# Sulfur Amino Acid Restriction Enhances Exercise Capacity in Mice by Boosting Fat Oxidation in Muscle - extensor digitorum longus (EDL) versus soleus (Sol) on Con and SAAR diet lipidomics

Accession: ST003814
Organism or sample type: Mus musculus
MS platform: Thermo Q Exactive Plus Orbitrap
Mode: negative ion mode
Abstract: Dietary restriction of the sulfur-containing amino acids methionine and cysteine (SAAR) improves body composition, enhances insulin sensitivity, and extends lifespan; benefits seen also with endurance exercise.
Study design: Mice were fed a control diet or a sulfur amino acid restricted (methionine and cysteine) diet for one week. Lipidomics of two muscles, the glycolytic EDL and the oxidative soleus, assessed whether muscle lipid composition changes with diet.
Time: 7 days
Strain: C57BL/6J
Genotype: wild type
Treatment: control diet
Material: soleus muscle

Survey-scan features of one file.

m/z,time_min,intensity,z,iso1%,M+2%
873.707,16.47,3.8e6,1,56,17
849.663,16.47,7.5e5,1,47,39
955.710,16.47,5.0e5,1,55,23
876.681,16.47,3.5e5,1,53,19
889.672,16.49,2.3e5,1,63,-
886.699,16.52,1.6e6,1,57,17
862.655,16.52,8.4e5,1,60,45
826.676,16.52,4.5e5,1,51,15
968.703,16.52,2.4e5,1,52,-
704.621,16.54,7.8e5,1,47,14
769.351,16.56,2.3e6,1,35,10
679.553,16.56,1.2e6,1,42,10
409.405,16.56,7.1e5,1,22,-
766.377,16.59,5.4e6,1,36,9
742.333,16.59,1.3e6,1,34,40
727.553,16.59,3.8e5,1,46,-
651.605,16.61,5.1e6,1,45,10
654.580,16.61,6.4e5,1,42,10
627.560,16.61,4.0e5,1,41,32
703.553,16.66,1.2e6,1,50,12
870.704,16.70,9.7e5,1,57,17
846.660,16.70,5.1e5,1,54,47
735.697,16.77,2.4e5,1,48,-
755.668,16.87,1.7e6,1,54,14
758.645,16.89,2.0e5,-,-,-
656.578,16.91,2.1e5,1,52,37
680.621,16.94,1.7e6,1,53,12
423.421,16.96,9.9e5,1,32,-
683.594,16.96,4.4e5,1,47,21
706.637,16.99,3.2e6,1,50,11
682.592,16.99,4.2e5,-,-,-
709.611,16.99,3.2e5,1,61,-
655.553,17.01,3.8e5,1,34,-
967.882,17.01,2.0e5,-,-,-
804.449,17.08,9.4e5,1,43,12
681.568,17.08,2.0e5,1,31,-
770.364,17.22,1.4e6,1,37,37
990.628,17.22,2.2e5,1,55,-
794.409,17.24,8.5e6,1,39,10
797.382,17.24,2.4e6,1,39,10
694.637,17.24,1.5e6,1,54,16
679.637,17.27,2.6e5,1,54,-
437.436,17.29,4.1e5,1,29,-
930.717,17.34,2.4e5,1,62,-
708.652,17.52,2.8e6,1,46,13
684.611,17.52,2.8e5,1,51,36
711.627,17.52,2.0e5,1,58,-
683.583,17.59,6.7e5,1,33,12
451.452,17.64,7.0e5,1,32,-
945.741,17.64,2.2e5,1,61,-
832.480,17.66,7.7e5,1,45,14
754.695,17.71,2.0e5,-,-,-
971.756,17.78,2.3e5,1,59,-
825.413,17.80,1.7e6,1,44,12
798.395,17.80,1.1e6,1,39,38
722.670,17.80,2.3e5,-,-,-
822.440,17.83,1.2e7,1,43,11
922.401,17.83,2.1e5,1,54,-
465.468,17.94,2.7e5,1,30,-
939.850,17.97,2.2e5,1,66,-
947.755,17.97,2.0e5,1,75,-
973.771,18.06,2.1e5,1,50,-
860.513,18.18,4.9e5,1,51,14
981.860,18.20,3.5e5,1,71,-
782.724,18.23,2.0e5,1,47,-
738.698,18.23,2.0e5,-,-,-
479.483,18.25,4.0e5,1,35,-
850.472,18.34,1.0e7,1,42,13
853.444,18.34,9.9e5,1,55,16
826.426,18.34,6.9e5,1,44,40
493.499,18.50,1.9e5,1,42,-
794.622,18.62,7.7e5,1,69,20
888.543,18.64,2.8e5,1,54,-
766.729,18.67,2.0e5,1,56,-
810.757,18.69,1.9e5,1,54,-
507.515,18.78,2.6e5,1,42,-
878.503,18.81,7.2e6,1,45,13
881.473,18.81,6.0e5,1,55,19
854.458,18.81,4.9e5,1,36,43
882.489,19.20,2.4e5,1,44,47
906.534,19.23,4.2e6,1,49,16
997.763,19.23,2.6e5,1,59,-
909.503,19.25,2.9e5,1,57,-
304.707,19.27,2.9e5,-,-,-
965.760,19.37,3.0e5,1,70,-
887.690,19.41,4.7e5,1,58,51
989.802,19.41,3.6e5,1,68,-
306.704,19.46,2.0e5,-,-,-
991.770,19.48,2.6e5,1,98,73
913.706,19.51,8.5e5,1,72,46
940.726,19.51,2.5e5,-,-,-
863.691,19.60,4.7e5,1,58,40
937.706,19.60,3.0e5,1,61,-
934.565,19.62,2.3e6,1,48,15
963.721,19.67,2.4e5,1,97,51
889.706,19.69,1.3e6,1,62,49
915.722,19.79,1.8e6,1,71,47
942.741,19.79,5.6e5,1,65,23
939.721,19.90,2.9e5,-,-,-
941.734,19.90,1.9e5,-,-,-
865.706,19.92,4.5e5,1,62,48
891.722,19.99,1.7e6,1,56,44
962.596,20.06,8.0e5,1,56,19
917.737,20.09,1.8e6,1,68,45
944.757,20.09,5.4e5,1,56,18
893.738,20.32,6.2e5,1,68,43
919.753,20.41,6.8e5,1,79,53
946.772,20.41,2.7e5,1,61,-
990.628,20.53,3.3e5,1,46,-
